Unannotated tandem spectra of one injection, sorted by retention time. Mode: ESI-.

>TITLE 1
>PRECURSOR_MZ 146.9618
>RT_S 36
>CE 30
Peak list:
'44.9986' '65'
'51.9662' '42'
'118.9670' '100'
'138.1412' '49'
END

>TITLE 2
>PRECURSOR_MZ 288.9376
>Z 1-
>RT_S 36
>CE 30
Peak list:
'158.9798' '40'
'174.9570' '100'
END

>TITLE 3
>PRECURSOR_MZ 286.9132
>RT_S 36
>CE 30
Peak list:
'65.8347' '62'
'159.7426' '60'
'226.3778' '63'
'232.9267' '100'
END

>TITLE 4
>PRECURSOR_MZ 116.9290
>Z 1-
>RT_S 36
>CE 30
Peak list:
'73.0300' '1'
'99.9262' '2'
'116.9291' '100'
END

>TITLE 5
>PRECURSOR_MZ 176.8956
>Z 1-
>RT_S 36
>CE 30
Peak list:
'57.0533' '29'
'112.9032' '28'
'146.9616' '39'
'148.1225' '25'
'176.8963' '100'
END

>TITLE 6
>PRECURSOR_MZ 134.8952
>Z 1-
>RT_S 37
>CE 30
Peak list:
'92.0257' '1'
'134.8953' '100'
END

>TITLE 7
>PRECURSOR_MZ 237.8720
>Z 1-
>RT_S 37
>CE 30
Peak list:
'98.0251' '10'
'102.9377' '9'
'219.8603' '11'
'237.8722' '100'
END

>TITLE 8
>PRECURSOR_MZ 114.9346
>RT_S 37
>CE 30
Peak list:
'40.5974' '3'
'41.6958' '3'
'45.3012' '4'
'83.3159' '3'
'114.9346' '100'
END

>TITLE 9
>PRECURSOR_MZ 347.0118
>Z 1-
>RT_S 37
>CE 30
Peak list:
'56.5918' '93'
'71.6375' '89'
'114.9613' '96'
'185.5047' '100'
END

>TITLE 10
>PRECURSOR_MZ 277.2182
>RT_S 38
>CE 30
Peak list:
'61.7780' '46'
'79.1211' '43'
'136.3731' '43'
'140.7870' '44'
'151.3339' '46'
'157.1273' '51'
'251.5099' '44'
'277.2201' '100'
END

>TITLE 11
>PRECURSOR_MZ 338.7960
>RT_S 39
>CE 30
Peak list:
'50.9655' '26'
'58.9600' '25'
'290.1821' '26'
'338.7969' '100'
END

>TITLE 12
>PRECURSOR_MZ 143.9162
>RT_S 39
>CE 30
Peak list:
'40.8551' '12'
'64.3648' '11'
'96.5914' '13'
'99.9262' '100'
'103.1991' '13'
'143.9163' '37'
END

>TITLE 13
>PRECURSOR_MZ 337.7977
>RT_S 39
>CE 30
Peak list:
'53.2219' '27'
'63.3121' '31'
'79.6315' '27'
'80.5783' '32'
'81.5215' '25'
'254.6953' '29'
'319.7871' '44'
'337.7979' '100'
END

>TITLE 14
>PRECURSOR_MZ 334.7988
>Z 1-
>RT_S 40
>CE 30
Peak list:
'54.0597' '23'
'138.5612' '26'
'164.3600' '29'
'316.7910' '44'
'334.8004' '100'
END

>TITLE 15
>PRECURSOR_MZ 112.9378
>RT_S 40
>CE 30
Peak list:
'44.9984' '31'
'68.9961' '14'
'85.0301' '6'
'95.9528' '19'
'112.9378' '100'
END

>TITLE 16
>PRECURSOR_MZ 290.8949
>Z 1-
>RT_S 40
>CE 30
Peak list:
'53.8482' '94'
'53.8810' '91'
'57.6741' '81'
'83.2376' '79'
'134.0617' '100'
END

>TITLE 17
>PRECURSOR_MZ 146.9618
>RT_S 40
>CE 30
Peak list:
'40.8690' '39'
'44.1402' '35'
'44.9984' '83'
'61.2350' '34'
'86.1966' '35'
'118.9672' '100'
'129.2815' '35'
END

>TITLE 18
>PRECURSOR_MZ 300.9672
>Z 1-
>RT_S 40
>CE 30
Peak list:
'50.2281' '89'
'100.9339' '88'
'300.9642' '100'
END

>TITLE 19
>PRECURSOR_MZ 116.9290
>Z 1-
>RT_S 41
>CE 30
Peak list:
'73.0299' '1'
'99.9263' '2'
'116.9291' '100'
END

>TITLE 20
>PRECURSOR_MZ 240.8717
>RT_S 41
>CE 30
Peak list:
'56.0830' '6'
'97.0828' '5'
'220.7915' '6'
'222.8611' '8'
'240.8720' '100'
END

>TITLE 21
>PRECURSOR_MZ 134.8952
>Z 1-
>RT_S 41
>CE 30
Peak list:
'40.8251' '4'
'53.3045' '4'
'65.8359' '4'
'134.8954' '100'
END

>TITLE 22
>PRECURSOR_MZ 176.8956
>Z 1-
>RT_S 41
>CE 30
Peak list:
'49.6988' '23'
'64.1775' '25'
'71.7402' '27'
'90.2481' '26'
'96.2591' '24'
'110.4450' '24'
'176.8968' '100'
END

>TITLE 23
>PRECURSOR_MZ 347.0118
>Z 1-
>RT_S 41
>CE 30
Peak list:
'50.9469' '100'
'86.3477' '74'
'91.2547' '77'
'116.2636' '81'
'120.8516' '76'
'154.1105' '79'
END

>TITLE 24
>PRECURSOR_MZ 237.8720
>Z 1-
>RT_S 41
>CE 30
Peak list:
'62.3715' '8'
'67.5932' '8'
'219.8620' '11'
'237.8723' '100'
END

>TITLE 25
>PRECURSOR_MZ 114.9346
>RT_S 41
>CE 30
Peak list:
'71.0507' '5'
'89.0395' '5'
'114.9347' '100'
END

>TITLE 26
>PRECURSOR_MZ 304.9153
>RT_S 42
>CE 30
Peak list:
'146.9615' '33'
'174.9568' '100'
END

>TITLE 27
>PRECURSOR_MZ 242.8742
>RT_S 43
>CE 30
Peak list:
'50.3665' '100'
'70.7886' '80'
'83.2264' '82'
'90.0100' '95'
'242.8712' '95'
END

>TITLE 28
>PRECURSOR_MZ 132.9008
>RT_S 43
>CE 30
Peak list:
'132.9008' '100'
END

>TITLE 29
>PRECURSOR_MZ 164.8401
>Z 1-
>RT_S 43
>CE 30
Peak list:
'121.0305' '1'
'136.9330' '2'
'162.1911' '1'
'164.8397' '100'
END

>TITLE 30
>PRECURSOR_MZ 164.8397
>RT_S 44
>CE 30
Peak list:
'121.0299' '1'
'136.9331' '2'
'164.8397' '100'
END

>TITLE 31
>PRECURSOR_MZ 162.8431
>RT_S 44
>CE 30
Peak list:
'45.8084' '2'
'49.7362' '2'
'61.9030' '1'
'99.2097' '2'
'162.8430' '100'
END

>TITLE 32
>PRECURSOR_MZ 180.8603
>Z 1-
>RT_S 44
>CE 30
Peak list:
'57.7202' '3'
'109.9003' '3'
'142.3453' '2'
'180.8599' '100'
END

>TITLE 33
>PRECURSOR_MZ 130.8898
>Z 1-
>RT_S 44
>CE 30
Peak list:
'88.1179' '2'
'130.8899' '100'
END

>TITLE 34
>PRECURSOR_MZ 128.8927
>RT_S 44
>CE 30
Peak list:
'128.0359' '67'
'128.8928' '100'
'129.0394' '6'
'129.0565' '3'
END

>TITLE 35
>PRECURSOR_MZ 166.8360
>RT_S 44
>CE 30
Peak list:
'60.6352' '4'
'80.9736' '4'
'101.6435' '4'
'110.5314' '4'
'127.0256' '4'
'166.8363' '100'
END

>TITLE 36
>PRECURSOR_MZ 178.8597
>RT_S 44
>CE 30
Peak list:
'157.9441' '4'
'158.9400' '4'
'178.8594' '100'
END

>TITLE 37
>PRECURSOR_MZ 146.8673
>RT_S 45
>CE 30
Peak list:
'53.4624' '4'
'53.5553' '3'
'56.3272' '3'
'61.9887' '5'
'146.8674' '100'
END

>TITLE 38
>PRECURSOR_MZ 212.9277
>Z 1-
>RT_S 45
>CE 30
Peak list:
'61.9886' '100'
'63.9930' '12'
'176.9080' '9'
'177.9033' '12'
'194.9171' '6'
END

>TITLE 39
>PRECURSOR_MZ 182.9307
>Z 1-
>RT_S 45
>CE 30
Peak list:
'61.9887' '100'
'182.9308' '91'
END

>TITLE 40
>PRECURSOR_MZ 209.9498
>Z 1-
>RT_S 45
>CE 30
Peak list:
'61.9886' '100'
'209.9498' '65'
END

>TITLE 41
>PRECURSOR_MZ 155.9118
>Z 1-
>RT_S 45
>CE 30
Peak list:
'61.9887' '73'
'155.9117' '100'
END

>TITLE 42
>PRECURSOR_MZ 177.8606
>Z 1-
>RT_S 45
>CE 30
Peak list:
'175.1113' '12'
'177.8610' '100'
END

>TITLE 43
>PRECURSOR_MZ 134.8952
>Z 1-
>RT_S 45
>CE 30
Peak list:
'134.8598' '1'
'134.8682' '1'
'134.8953' '100'
'134.9222' '1'
'134.9396' '1'
END

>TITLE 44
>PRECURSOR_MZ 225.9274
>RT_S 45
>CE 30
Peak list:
'61.9886' '100'
'225.9276' '47'
END

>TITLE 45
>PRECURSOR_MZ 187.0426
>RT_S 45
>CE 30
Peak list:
'61.9887' '11'
'94.9086' '5'
'115.0217' '21'
'125.0984' '8'
'143.0719' '6'
'187.0430' '100'
END

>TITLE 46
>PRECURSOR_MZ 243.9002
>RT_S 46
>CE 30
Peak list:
'61.9886' '100'
'197.9072' '57'
'243.9004' '21'
END

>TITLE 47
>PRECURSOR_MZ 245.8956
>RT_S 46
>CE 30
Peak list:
'61.9887' '100'
'199.9026' '54'
'245.8958' '19'
END

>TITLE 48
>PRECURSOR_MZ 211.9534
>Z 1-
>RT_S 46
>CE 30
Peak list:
'61.9887' '100'
END

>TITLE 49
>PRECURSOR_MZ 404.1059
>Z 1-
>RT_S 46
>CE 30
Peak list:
'61.9886' '100'
END

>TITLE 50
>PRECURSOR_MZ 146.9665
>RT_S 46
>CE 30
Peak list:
'61.9886' '100'
'118.9671' '4'
END

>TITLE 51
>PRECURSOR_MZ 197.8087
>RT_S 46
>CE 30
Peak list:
'61.9885' '39'
'116.0584' '7'
'146.8175' '6'
'160.8426' '42'
'161.8426' '7'
'162.8397' '100'
'197.8085' '100'
END

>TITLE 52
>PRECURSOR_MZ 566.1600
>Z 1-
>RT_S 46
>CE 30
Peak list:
'61.9886' '100'
END

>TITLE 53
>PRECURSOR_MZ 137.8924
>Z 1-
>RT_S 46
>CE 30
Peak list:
'93.0349' '3'
'93.0460' '3'
'137.8925' '100'
END

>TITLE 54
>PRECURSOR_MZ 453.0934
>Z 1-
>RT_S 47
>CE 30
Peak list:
'110.9763' '100'
END

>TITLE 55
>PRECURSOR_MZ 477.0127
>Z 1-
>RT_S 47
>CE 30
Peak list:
'50.8737' '70'
'78.4795' '82'
'109.9435' '78'
'134.8956' '100'
'252.6407' '76'
'454.5892' '73'
END

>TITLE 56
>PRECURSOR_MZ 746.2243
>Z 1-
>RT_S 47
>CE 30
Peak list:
'115.7504' '92'
'117.9893' '78'
'141.2153' '78'
'172.7154' '80'
'213.6895' '76'
'257.6211' '76'
'281.3450' '78'
'651.5430' '100'
END

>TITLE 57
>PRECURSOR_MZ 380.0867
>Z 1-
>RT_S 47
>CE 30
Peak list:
'54.7885' '94'
'134.5976' '100'
'144.1174' '96'
END

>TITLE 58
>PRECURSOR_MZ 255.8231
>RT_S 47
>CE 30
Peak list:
'98.0252' '31'
'156.0793' '24'
'196.2331' '11'
'219.8465' '100'
END

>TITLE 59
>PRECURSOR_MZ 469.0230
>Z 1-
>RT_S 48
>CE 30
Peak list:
'126.9056' '100'
END

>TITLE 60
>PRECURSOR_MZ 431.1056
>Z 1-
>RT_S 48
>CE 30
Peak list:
'86.1267' '22'
'88.9886' '100'
'150.0518' '21'
'260.2693' '23'
END

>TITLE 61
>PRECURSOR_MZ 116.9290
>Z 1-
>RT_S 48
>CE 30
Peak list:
'73.0299' '8'
'116.9291' '100'
END

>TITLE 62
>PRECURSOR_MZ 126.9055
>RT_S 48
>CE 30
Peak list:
'41.9989' '2'
'65.0690' '3'
'99.0095' '3'
'126.9057' '100'
END

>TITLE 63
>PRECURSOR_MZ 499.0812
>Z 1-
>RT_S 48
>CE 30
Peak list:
'101.2209' '4'
'156.9641' '100'
END

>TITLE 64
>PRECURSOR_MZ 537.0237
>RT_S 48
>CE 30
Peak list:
'70.6881' '82'
'72.6968' '73'
'76.5825' '67'
'82.6325' '74'
'109.3580' '70'
'149.0711' '71'
'149.1121' '69'
'194.9076' '100'
'508.6362' '64'
END

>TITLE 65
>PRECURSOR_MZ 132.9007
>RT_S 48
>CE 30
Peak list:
'46.7436' '7'
'53.5135' '7'
'58.5267' '7'
'132.9007' '100'
END

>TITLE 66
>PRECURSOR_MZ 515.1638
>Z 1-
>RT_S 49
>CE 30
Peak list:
'129.0564' '13'
'173.0462' '100'
END

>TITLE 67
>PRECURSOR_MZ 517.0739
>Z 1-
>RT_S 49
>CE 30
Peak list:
'64.9038' '40'
'173.0464' '100'
'174.0493' '64'
'174.9563' '55'
END

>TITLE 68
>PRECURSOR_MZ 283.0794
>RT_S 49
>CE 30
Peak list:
'61.9886' '100'
'258.2483' '7'
END

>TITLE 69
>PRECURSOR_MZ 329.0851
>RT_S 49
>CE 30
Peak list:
'61.9887' '100'
'87.0442' '27'
'153.0613' '29'
'163.1698' '32'
END

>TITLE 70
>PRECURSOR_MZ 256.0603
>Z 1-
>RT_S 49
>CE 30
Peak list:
'54.4608' '74'
'63.2767' '75'
'66.1407' '77'
'67.1077' '85'
'81.9998' '90'
'88.3480' '88'
'164.2830' '94'
'192.1258' '100'
END

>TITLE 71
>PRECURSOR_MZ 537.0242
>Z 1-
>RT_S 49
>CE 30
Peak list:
'82.9862' '96'
'196.8799' '99'
'268.2838' '96'
'409.4189' '99'
'493.3711' '100'
END

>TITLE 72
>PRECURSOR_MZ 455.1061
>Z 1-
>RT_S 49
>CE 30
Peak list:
'51.6345' '24'
'59.4556' '22'
'60.7295' '19'
'112.9864' '100'
'363.0805' '22'
'398.3875' '20'
END

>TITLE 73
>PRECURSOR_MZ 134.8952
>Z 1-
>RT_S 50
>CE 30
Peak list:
'134.0479' '3'
'134.8596' '1'
'134.8682' '1'
'134.8953' '100'
'134.9221' '1'
'134.9390' '1'
'135.0317' '1'
'135.0458' '1'
END

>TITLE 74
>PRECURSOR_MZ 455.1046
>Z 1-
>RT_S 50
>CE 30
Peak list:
'51.5638' '21'
'56.3659' '21'
'69.4190' '25'
'80.7738' '21'
'112.9865' '100'
'149.0225' '27'
'163.2441' '24'
'201.1796' '20'
'212.3417' '26'
END

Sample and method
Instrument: Thermo Orbitrap Exploris 120
Sample: strain: isolate A40; material: sterilized milk culture; group: psychrophile; treatment: psychrophilic isolate inoculated, 6.5 C for 10 days; method: negative ion mode; chromatography: Reversed phase; ACQUITY UPLC HSS T3 (150 x 2.1mm,1.8um)
Dataset: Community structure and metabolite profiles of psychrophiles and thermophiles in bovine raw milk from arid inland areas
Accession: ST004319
